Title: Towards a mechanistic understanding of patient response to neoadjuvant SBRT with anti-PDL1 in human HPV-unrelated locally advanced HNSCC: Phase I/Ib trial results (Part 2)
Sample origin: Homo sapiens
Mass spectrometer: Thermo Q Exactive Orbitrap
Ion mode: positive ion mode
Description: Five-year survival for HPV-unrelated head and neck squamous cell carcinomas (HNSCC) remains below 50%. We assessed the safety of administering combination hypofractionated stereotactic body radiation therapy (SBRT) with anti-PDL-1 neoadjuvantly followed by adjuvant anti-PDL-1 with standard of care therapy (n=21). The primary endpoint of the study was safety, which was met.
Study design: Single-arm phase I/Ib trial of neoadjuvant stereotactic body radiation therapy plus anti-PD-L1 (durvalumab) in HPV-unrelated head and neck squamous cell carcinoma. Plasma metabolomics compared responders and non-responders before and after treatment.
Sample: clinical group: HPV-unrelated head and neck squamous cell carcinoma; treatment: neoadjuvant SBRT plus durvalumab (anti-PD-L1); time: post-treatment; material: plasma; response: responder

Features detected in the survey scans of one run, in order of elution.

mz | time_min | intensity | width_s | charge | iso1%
206.117 | 1.82 | 2.0e5 | 1 | - | -
98.013 | 1.82 | 1.6e5 | 3 | - | -
497.237 | 1.82 | 1.5e5 | 1 | - | -
192.976 | 1.82 | 1.2e5 | 5 | - | -
210.128 | 1.82 | 1.2e5 | 8 | - | -
150.996 | 1.82 | 1.0e5 | 3 | - | -
303.195 | 1.82 | 9.8e4 | 1 | - | -
300.216 | 1.82 | 9.7e4 | 1 | - | -
98.961 | 1.82 | 9.1e4 | 2 | - | -
172.975 | 1.82 | 8.7e4 | 4 | - | -
144.957 | 1.82 | 7.1e4 | 2 | - | -
209.013 | 1.82 | 6.6e4 | 2 | - | -
353.159 | 1.83 | 4.2e5 | 1 | 1 | 25
223.988 | 1.83 | 4.2e5 | 4 | - | -
149.096 | 1.83 | 4.0e5 | 2 | - | -
215.983 | 1.83 | 3.1e5 | 3 | - | -
312.216 | 1.83 | 3.0e5 | 1 | - | -
196.017 | 1.83 | 2.3e5 | 3 | - | -
393.151 | 1.83 | 2.3e5 | 2 | - | -
185.115 | 1.83 | 2.3e5 | 2 | - | -
335.148 | 1.83 | 2.2e5 | 1 | - | -
226.012 | 1.83 | 2.2e5 | 3 | - | -
172.956 | 1.83 | 2.1e5 | 2 | - | -
217.979 | 1.83 | 2.0e5 | 3 | - | -
195.138 | 1.83 | 1.7e5 | 2 | - | -
91.504 | 1.83 | 1.6e5 | 4 | - | -
255.159 | 1.83 | 1.5e5 | 2 | - | -
213.983 | 1.83 | 1.4e5 | 3 | - | -
178.990 | 1.83 | 1.4e5 | 3 | - | -
140.996 | 1.83 | 1.4e5 | 3 | - | -
218.978 | 1.83 | 1.4e5 | 3 | - | -
313.162 | 1.83 | 1.3e5 | 2 | - | -
143.981 | 1.83 | 1.3e5 | 2 | - | -
200.012 | 1.83 | 1.3e5 | 7 | - | -
181.988 | 1.83 | 1.2e5 | 3 | - | -
79.021 | 1.83 | 1.2e5 | 8 | - | -
69.045 | 1.83 | 1.2e5 | 3 | - | -
160.983 | 1.83 | 1.1e5 | 3 | - | -
135.080 | 1.83 | 1.1e5 | 4 | - | -
152.995 | 1.83 | 1.0e5 | 4 | - | -
165.091 | 1.83 | 8.5e4 | 5 | - | -
194.975 | 1.83 | 8.3e4 | 2 | - | -
208.015 | 1.83 | 8.0e4 | 2 | - | -
124.956 | 1.83 | 7.6e4 | 2 | - | -
155.993 | 1.83 | 6.4e4 | 2 | - | -
117.091 | 1.83 | 6.0e4 | 1 | - | -
194.117 | 1.83 | 4.8e4 | 2 | - | -
90.507 | 1.83 | 4.5e5 | 4 | - | -
110.522 | 1.83 | 2.9e5 | 2 | - | -
124.087 | 1.83 | 2.9e5 | 6 | - | -
271.165 | 1.83 | 2.6e5 | 1 | - | -
89.507 | 1.83 | 2.4e5 | 4 | - | -
74.096 | 1.83 | 2.2e5 | 16 | - | -
190.979 | 1.83 | 1.9e5 | 3 | - | -
112.520 | 1.83 | 1.9e5 | 3 | - | -
181.086 | 1.83 | 1.8e5 | 2 | - | -
200.070 | 1.83 | 1.4e5 | 2 | - | -
183.102 | 1.83 | 1.3e5 | 4 | - | -
271.154 | 1.83 | 1.3e5 | 2 | - | -
137.096 | 1.83 | 1.1e5 | 4 | - | -
302.232 | 1.83 | 1.1e5 | 1 | - | -
113.071 | 1.83 | 7.3e4 | 3 | - | -
108.023 | 1.83 | 6.6e4 | 1 | - | -
164.136 | 1.83 | 6.4e4 | 1 | - | -
85.065 | 1.84 | 2.9e5 | 3 | - | -
295.211 | 1.84 | 1.8e5 | 1 | - | -
259.117 | 1.84 | 1.6e5 | 2 | - | -
400.290 | 1.84 | 1.5e5 | 1 | - | -
356.264 | 1.84 | 1.5e5 | 2 | - | -
299.109 | 1.84 | 9.6e4 | 1 | - | -
125.096 | 1.84 | 7.1e4 | 5 | - | -
90.055 | 1.84 | 6.4e4 | 3 | - | -
225.112 | 1.84 | 2.0e5 | 2 | - | -
251.185 | 1.84 | 1.2e5 | 2 | - | -
81.070 | 1.84 | 9.6e4 | 3 | - | -
488.342 | 1.84 | 9.5e4 | 1 | - | -
338.232 | 1.84 | 7.9e4 | 1 | - | -
86.060 | 1.84 | 7.5e4 | 7 | - | -
328.084 | 1.85 | 4.5e5 | 2 | - | -
137.132 | 1.85 | 4.2e5 | 3 | - | -
244.011 | 1.85 | 2.4e5 | 2 | - | -
242.011 | 1.85 | 1.6e5 | 2 | - | -
166.045 | 1.85 | 1.6e5 | 2 | - | -
252.112 | 1.85 | 1.5e5 | 1 | - | -
214.143 | 1.85 | 1.5e5 | 2 | - | -
123.117 | 1.85 | 1.5e5 | 1 | - | -
219.174 | 1.85 | 1.2e5 | 1 | - | -
326.032 | 1.85 | 1.2e5 | 3 | - | -
103.050 | 1.85 | 1.0e5 | 7 | - | -
275.185 | 1.85 | 9.4e4 | 1 | - | -
169.122 | 1.85 | 4.0e5 | 2 | - | -
513.247 | 1.85 | 3.1e5 | 1 | - | -
133.101 | 1.85 | 2.8e5 | 2 | - | -
482.295 | 1.85 | 2.7e5 | 1 | - | -
514.185 | 1.85 | 2.4e5 | 2 | - | -
170.081 | 1.85 | 2.3e5 | 2 | - | -
380.255 | 1.85 | 1.9e5 | 7 | - | -
527.182 | 1.85 | 1.9e5 | 1 | - | -
471.277 | 1.85 | 1.8e5 | 1 | - | -
358.258 | 1.85 | 1.6e5 | 1 | - | -
518.192 | 1.85 | 1.5e5 | 1 | - | -
146.118 | 1.85 | 1.4e5 | 3 | - | -
557.165 | 1.85 | 1.4e5 | 1 | - | -
69.069 | 1.85 | 1.4e5 | 4 | - | -
299.127 | 1.85 | 1.3e5 | 1 | - | -
287.033 | 1.85 | 1.3e5 | 2 | - | -
336.078 | 1.85 | 1.2e5 | 2 | - | -
582.247 | 1.85 | 1.2e5 | 2 | - | -
143.107 | 1.85 | 1.2e5 | 2 | - | -
85.067 | 1.85 | 1.1e5 | 9 | - | -
495.237 | 1.85 | 1.1e5 | 1 | - | -
615.844 | 1.85 | 1.0e5 | 1 | - | -
578.139 | 1.85 | 9.5e4 | 1 | - | -
246.006 | 1.85 | 9.2e4 | 2 | - | -
327.086 | 1.85 | 7.0e4 | 3 | - | -
116.107 | 1.85 | 6.0e4 | 6 | - | -
579.392 | 1.85 | 6.0e4 | 1 | - | -
391.284 | 1.85 | 5.0e4 | 4 | - | -
205.143 | 1.86 | 2.0e5 | 1 | - | -
164.546 | 1.86 | 1.8e5 | 2 | - | -
277.101 | 1.86 | 1.7e5 | 2 | - | -
482.324 | 1.86 | 1.0e5 | 6 | - | -
334.077 | 1.86 | 8.4e4 | 1 | - | -
247.166 | 1.86 | 8.0e4 | 7 | - | -
323.034 | 1.86 | 7.7e4 | 2 | - | -
86.087 | 1.86 | 7.5e4 | 5 | - | -
102.055 | 1.86 | 7.3e4 | 4 | - | -
332.079 | 1.86 | 4.0e5 | 3 | - | -
186.059 | 1.86 | 2.4e5 | 3 | - | -
285.037 | 1.86 | 2.3e5 | 3 | - | -
291.195 | 1.86 | 2.2e5 | 2 | - | -
520.340 | 1.86 | 2.1e5 | 8 | - | -
177.054 | 1.86 | 2.1e5 | 1 | - | -
621.204 | 1.86 | 2.0e5 | 1 | - | -
334.185 | 1.86 | 9.6e4 | 2 | - | -
194.154 | 1.86 | 5.0e4 | 4 | - | -
113.059 | 1.86 | 4.7e4 | 3 | - | -
315.143 | 1.87 | 4.2e5 | 2 | - | -
328.248 | 1.87 | 3.9e5 | 2 | - | -
345.227 | 1.87 | 3.7e5 | 3 | - | -
227.127 | 1.87 | 3.3e5 | 2 | - | -
81.045 | 1.87 | 2.8e5 | 10 | - | -
750.451 | 1.87 | 2.4e5 | 2 | 1 | 34
392.698 | 1.87 | 2.4e5 | 2 | 2 | 65
391.698 | 1.87 | 2.1e5 | 1 | - | -
371.110 | 1.87 | 1.9e5 | 2 | - | -
153.138 | 1.87 | 1.8e5 | 8 | - | -
199.169 | 1.87 | 1.6e5 | 2 | - | -
267.120 | 1.87 | 1.5e5 | 2 | - | -
828.486 | 1.87 | 1.3e5 | 2 | - | -
127.112 | 1.87 | 1.3e5 | 4 | - | -
145.122 | 1.87 | 1.2e5 | 4 | - | -
150.128 | 1.87 | 1.2e5 | 5 | - | -
368.127 | 1.87 | 1.1e5 | 2 | - | -
387.073 | 1.87 | 9.6e4 | 1 | - | -
245.009 | 1.87 | 8.7e4 | 2 | - | -
382.271 | 1.87 | 7.9e4 | 6 | - | -
85.078 | 1.87 | 6.9e4 | 4 | - | -
546.353 | 1.87 | 6.5e4 | 4 | - | -
850.468 | 1.88 | 4.2e5 | 2 | 1 | 45
182.985 | 1.88 | 3.9e5 | 3 | - | -
327.216 | 1.88 | 3.7e5 | 4 | 1 | 20
367.208 | 1.88 | 2.8e5 | 3 | - | -
110.522 | 1.88 | 2.2e5 | 3 | - | -
303.180 | 1.88 | 1.6e5 | 2 | - | -
398.274 | 1.88 | 1.5e5 | 1 | - | -
390.071 | 1.88 | 1.4e5 | 1 | - | -
184.133 | 1.88 | 1.2e5 | 1 | - | -
389.073 | 1.88 | 1.2e5 | 1 | - | -
430.100 | 1.88 | 1.0e5 | 1 | - | -
486.327 | 1.88 | 9.6e4 | 1 | - | -
227.010 | 1.88 | 9.6e4 | 3 | - | -
138.995 | 1.88 | 9.3e4 | 3 | - | -
132.055 | 1.88 | 9.2e4 | 9 | - | -
299.149 | 1.88 | 9.1e4 | 4 | - | -
309.205 | 1.88 | 8.5e4 | 3 | - | -
235.132 | 1.88 | 8.1e4 | 3 | - | -
104.105 | 1.88 | 7.8e4 | 4 | - | -
135.117 | 1.88 | 7.8e4 | 5 | - | -
370.162 | 1.88 | 6.3e4 | 1 | - | -
155.994 | 1.88 | 5.2e4 | 3 | - | -
219.138 | 1.88 | 4.4e4 | 2 | - | -
616.176 | 1.88 | 4.1e4 | 2 | - | -
208.073 | 1.88 | 4.1e5 | 2 | - | -
306.151 | 1.88 | 1.4e5 | 3 | - | -
353.135 | 1.88 | 1.1e5 | 2 | - | -
340.248 | 1.88 | 1.1e5 | 2 | - | -
104.107 | 1.88 | 7.4e4 | 4 | - | -
390.284 | 1.88 | 7.0e4 | 2 | - | -
195.101 | 1.88 | 6.5e4 | 2 | - | -
228.159 | 1.88 | 5.5e4 | 2 | - | -
207.017 | 1.89 | 1.7e5 | 7 | - | -
239.127 | 1.89 | 1.3e5 | 2 | - | -
128.070 | 1.89 | 1.3e5 | 1 | - | -
295.648 | 1.89 | 1.1e5 | 3 | - | -
301.164 | 1.89 | 8.3e4 | 1 | - | -
116.962 | 1.89 | 7.9e4 | 3 | - | -
345.136 | 1.89 | 6.9e4 | 1 | - | -
117.959 | 1.89 | 5.3e4 | 2 | - | -
111.522 | 1.89 | 4.2e5 | 3 | - | -
132.531 | 1.89 | 3.9e5 | 4 | - | -
98.512 | 1.89 | 3.8e5 | 3 | - | -
223.988 | 1.89 | 3.5e5 | 4 | - | -
216.981 | 1.89 | 3.0e5 | 3 | - | -
524.298 | 1.89 | 2.7e5 | 3 | 2 | 94
215.983 | 1.89 | 2.2e5 | 3 | - | -
207.101 | 1.89 | 2.0e5 | 2 | - | -
174.957 | 1.89 | 1.9e5 | 3 | - | -
269.099 | 1.89 | 1.8e5 | 1 | - | -
247.153 | 1.89 | 1.7e5 | 1 | - | -
318.657 | 1.89 | 1.7e5 | 3 | 2 | 64
217.979 | 1.89 | 1.6e5 | 3 | - | -
226.012 | 1.89 | 1.6e5 | 3 | - | -
125.000 | 1.89 | 1.5e5 | 4 | - | -
269.136 | 1.89 | 1.5e5 | 2 | - | -
172.956 | 1.89 | 1.4e5 | 2 | - | -
88.112 | 1.89 | 1.4e5 | 8 | - | -
161.096 | 1.89 | 1.3e5 | 5 | - | -
132.035 | 1.89 | 1.2e5 | 5 | - | -
523.298 | 1.89 | 1.2e5 | 2 | 2 | 53
213.983 | 1.89 | 1.2e5 | 3 | - | -
201.112 | 1.89 | 1.2e5 | 1 | - | -
366.263 | 1.89 | 1.1e5 | 2 | - | -
100.510 | 1.89 | 1.1e5 | 3 | - | -
588.235 | 1.89 | 1.1e5 | 2 | - | -
218.978 | 1.89 | 9.7e4 | 3 | - | -
589.234 | 1.89 | 9.4e4 | 2 | - | -
388.196 | 1.89 | 9.1e4 | 1 | - | -
287.148 | 1.89 | 8.9e4 | 2 | - | -
675.542 | 1.89 | 8.9e4 | 6 | - | -
521.342 | 1.89 | 8.7e4 | 5 | - | -
213.147 | 1.89 | 8.3e4 | 7 | - | -
309.227 | 1.89 | 8.1e4 | 1 | - | -
143.981 | 1.89 | 7.9e4 | 3 | - | -
330.263 | 1.89 | 7.8e4 | 1 | - | -
176.952 | 1.89 | 7.6e4 | 3 | - | -
598.264 | 1.89 | 7.5e4 | 2 | - | -
130.086 | 1.89 | 7.1e4 | 7 | - | -
228.007 | 1.89 | 6.8e4 | 2 | - | -
71.072 | 1.89 | 6.7e4 | 4 | - | -
213.112 | 1.89 | 6.7e4 | 2 | - | -
113.071 | 1.89 | 6.3e4 | 2 | - | -
590.233 | 1.89 | 6.2e4 | 2 | - | -
772.463 | 1.89 | 6.1e4 | 2 | 2 | 91
183.020 | 1.89 | 5.5e4 | 4 | - | -
760.639 | 1.89 | 5.3e4 | 6 | - | -
534.295 | 1.89 | 5.2e4 | 3 | - | -
757.621 | 1.89 | 4.2e4 | 6 | - | -
101.071 | 1.90 | 4.0e5 | 9 | - | -
313.161 | 1.90 | 2.8e5 | 2 | - | -
886.527 | 1.90 | 2.4e5 | 1 | 1 | 38
336.237 | 1.90 | 2.3e5 | 1 | - | -
115.086 | 1.90 | 1.8e5 | 2 | - | -
308.206 | 1.90 | 1.3e5 | 2 | - | -
89.059 | 1.90 | 1.1e5 | 5 | - | -
139.112 | 1.90 | 9.4e4 | 3 | - | -
102.066 | 1.90 | 9.3e4 | 9 | - | -
732.608 | 1.90 | 8.2e4 | 6 | - | -
180.159 | 1.90 | 7.4e4 | 1 | - | -
131.962 | 1.90 | 7.0e4 | 5 | - | -
123.964 | 1.90 | 4.3e4 | 7 | - | -
129.958 | 1.90 | 3.6e4 | 6 | - | -
245.138 | 1.90 | 4.5e5 | 2 | - | -
908.510 | 1.90 | 1.7e5 | 1 | - | -
112.519 | 1.90 | 1.5e5 | 2 | - | -
447.114 | 1.90 | 1.4e5 | 1 | - | -
429.152 | 1.90 | 1.1e5 | 1 | - | -
136.062 | 1.90 | 5.5e4 | 4 | - | -
247.132 | 1.90 | 5.5e4 | 2 | - | -
301.284 | 1.91 | 4.0e5 | 2 | 1 | 21
761.587 | 1.91 | 4.0e5 | 10 | - | -
290.268 | 1.91 | 3.5e5 | 1 | - | -
808.583 | 1.91 | 3.3e5 | 10 | - | -
264.268 | 1.91 | 3.1e5 | 1 | - | -
342.263 | 1.91 | 3.0e5 | 2 | - | -
302.214 | 1.91 | 2.2e5 | 1 | - | -
729.589 | 1.91 | 1.8e5 | 8 | 1 | 44
701.558 | 1.91 | 1.8e5 | 8 | 1 | 43
95.060 | 1.91 | 1.8e5 | 9 | - | -
305.159 | 1.91 | 1.4e5 | 2 | - | -
208.015 | 1.91 | 1.0e5 | 6 | - | -
390.148 | 1.91 | 1.0e5 | 3 | - | -
133.530 | 1.91 | 8.9e4 | 5 | - | -
744.552 | 1.91 | 8.2e4 | 6 | - | -
171.138 | 1.91 | 7.0e4 | 5 | - | -
108.023 | 1.91 | 5.8e4 | 3 | - | -
663.437 | 1.91 | 5.2e4 | 3 | - | -
132.102 | 1.91 | 4.8e4 | 4 | - | -
136.112 | 1.91 | 4.4e4 | 3 | - | -
768.553 | 1.91 | 3.9e4 | 3 | - | -
733.556 | 1.91 | 3.7e4 | 4 | - | -
544.369 | 1.91 | 1.2e5 | 2 | - | -
500.341 | 1.91 | 1.2e5 | 2 | - | -
120.025 | 1.91 | 8.4e4 | 8 | - | -
510.355 | 1.91 | 6.7e4 | 1 | - | -
246.170 | 1.91 | 6.3e4 | 1 | - | -
734.568 | 1.91 | 5.8e4 | 4 | - | -
799.667 | 1.91 | 5.7e4 | 3 | - | -
690.562 | 1.91 | 5.7e4 | 6 | - | -
738.390 | 1.92 | 4.5e5 | 1 | 1 | 37
417.104 | 1.92 | 4.5e5 | 2 | - | -
856.517 | 1.92 | 4.3e5 | 1 | 1 | 43
418.102 | 1.92 | 4.0e5 | 2 | - | -
183.078 | 1.92 | 3.7e5 | 2 | - | -
179.106 | 1.92 | 3.4e5 | 3 | - | -
111.044 | 1.92 | 3.1e5 | 2 | - | -
412.290 | 1.92 | 2.4e5 | 2 | - | -
415.104 | 1.92 | 2.0e5 | 1 | - | -
785.587 | 1.92 | 1.9e5 | 9 | - | -
225.159 | 1.92 | 1.9e5 | 1 | - | -
731.605 | 1.92 | 1.9e5 | 10 | - | -
456.316 | 1.92 | 1.9e5 | 2 | 1 | 27
788.611 | 1.92 | 1.6e5 | 7 | 1 | 38
410.102 | 1.92 | 1.5e5 | 1 | - | -
419.099 | 1.92 | 1.4e5 | 2 | - | -
83.049 | 1.92 | 1.3e5 | 2 | - | -
785.651 | 1.92 | 1.1e5 | 11 | 1 | 58
759.634 | 1.92 | 1.1e5 | 6 | - | -
272.258 | 1.92 | 9.0e4 | 2 | - | -
368.264 | 1.92 | 8.7e4 | 2 | - | -
242.175 | 1.92 | 8.1e4 | 1 | - | -
98.079 | 1.92 | 6.2e4 | 8 | - | -
149.060 | 1.92 | 5.2e4 | 1 | - | -
83.039 | 1.92 | 4.6e4 | 4 | - | -
228.195 | 1.92 | 4.5e4 | 4 | - | -
466.328 | 1.92 | 4.3e4 | 3 | - | -
368.279 | 1.92 | 3.9e5 | 2 | 1 | 21
291.179 | 1.92 | 3.6e5 | 2 | - | -
142.123 | 1.92 | 3.3e5 | 2 | - | -
147.977 | 1.92 | 3.0e5 | 7 | - | -
399.141 | 1.92 | 2.6e5 | 2 | - | -
69.070 | 1.92 | 2.3e5 | 2 | - | -
337.164 | 1.92 | 1.7e5 | 2 | - | -
367.193 | 1.92 | 1.4e5 | 2 | - | -
325.164 | 1.92 | 1.3e5 | 1 | - | -
219.159 | 1.92 | 1.2e5 | 1 | - | -
404.226 | 1.92 | 1.0e5 | 2 | - | -
356.279 | 1.92 | 1.0e5 | 1 | - | -
267.135 | 1.92 | 9.5e4 | 1 | - | -
787.665 | 1.92 | 7.7e4 | 6 | - | -
179.143 | 1.92 | 7.1e4 | 3 | - | -
257.226 | 1.92 | 6.9e4 | 1 | - | -
263.185 | 1.92 | 6.9e4 | 1 | - | -
453.119 | 1.92 | 6.8e4 | 2 | - | -
377.156 | 1.92 | 5.6e4 | 1 | - | -
422.099 | 1.92 | 5.4e4 | 1 | - | -
530.351 | 1.92 | 5.1e4 | 2 | - | -
317.115 | 1.92 | 4.9e4 | 1 | - | -
236.185 | 1.92 | 3.8e4 | 1 | - | -
450.120 | 1.92 | 3.8e4 | 2 | - | -
205.122 | 1.92 | 3.1e4 | 3 | - | -
319.153 | 1.93 | 2.8e5 | 2 | - | -
129.127 | 1.93 | 2.5e5 | 2 | - | -
344.279 | 1.93 | 1.8e5 | 2 | - | -
811.667 | 1.93 | 1.4e5 | 8 | 1 | 55
904.515 | 1.93 | 5.8e4 | 2 | - | -
315.011 | 1.93 | 5.7e4 | 2 | - | -
247.077 | 1.93 | 3.8e4 | 1 | - | -
381.166 | 1.94 | 3.5e5 | 2 | - | -
244.190 | 1.94 | 2.7e5 | 2 | - | -
398.193 | 1.94 | 1.5e5 | 1 | - | -
223.132 | 1.94 | 1.4e5 | 3 | - | -
403.148 | 1.94 | 1.2e5 | 1 | - | -
494.145 | 1.94 | 7.0e4 | 2 | - | -
836.615 | 1.94 | 6.2e4 | 10 | - | -
152.070 | 1.94 | 3.1e4 | 1 | - | -
397.324 | 1.94 | 2.4e4 | 6 | - | -
226.180 | 1.94 | 4.5e5 | 2 | 1 | 13
787.603 | 1.94 | 4.0e5 | 10 | - | -
544.337 | 1.94 | 3.1e5 | 3 | 1 | 25
512.334 | 1.94 | 3.1e5 | 2 | 1 | 27
158.998 | 1.94 | 2.5e5 | 6 | - | -
813.683 | 1.94 | 2.3e5 | 6 | 1 | 48
809.587 | 1.94 | 2.1e5 | 7 | - | -
155.107 | 1.94 | 2.0e5 | 2 | - | -
762.591 | 1.94 | 1.5e5 | 7 | 1 | 19
255.206 | 1.94 | 1.3e5 | 2 | - | -
426.224 | 1.94 | 1.2e5 | 2 | - | -
466.264 | 1.94 | 8.9e4 | 1 | - | -
362.217 | 1.94 | 8.3e4 | 1 | - | -
265.143 | 1.94 | 7.4e4 | 2 | - | -
347.206 | 1.94 | 6.1e4 | 2 | - | -
766.573 | 1.94 | 5.8e4 | 8 | - | -
398.274 | 1.94 | 5.5e4 | 1 | - | -
181.122 | 1.94 | 4.6e4 | 4 | - | -
735.571 | 1.94 | 4.5e4 | 3 | - | -
289.641 | 1.94 | 4.2e4 | 3 | - | -
783.631 | 1.94 | 3.6e4 | 2 | - | -
133.960 | 1.94 | 3.2e4 | 4 | - | -
113.071 | 1.94 | 3.2e4 | 2 | - | -
172.152 | 1.94 | 3.1e4 | 2 | - | -
311.221 | 1.94 | 3.0e4 | 3 | - | -
102.055 | 1.94 | 2.8e4 | 3 | - | -
157.994 | 1.94 | 2.5e4 | 3 | - | -
536.269 | 1.95 | 4.4e5 | 2 | - | -
541.225 | 1.95 | 2.1e5 | 1 | - | -
198.149 | 1.95 | 9.8e4 | 2 | - | -
211.132 | 1.95 | 7.2e4 | 2 | - | -
290.139 | 1.95 | 6.3e4 | 4 | - | -
214.253 | 1.95 | 3.9e4 | 2 | - | -
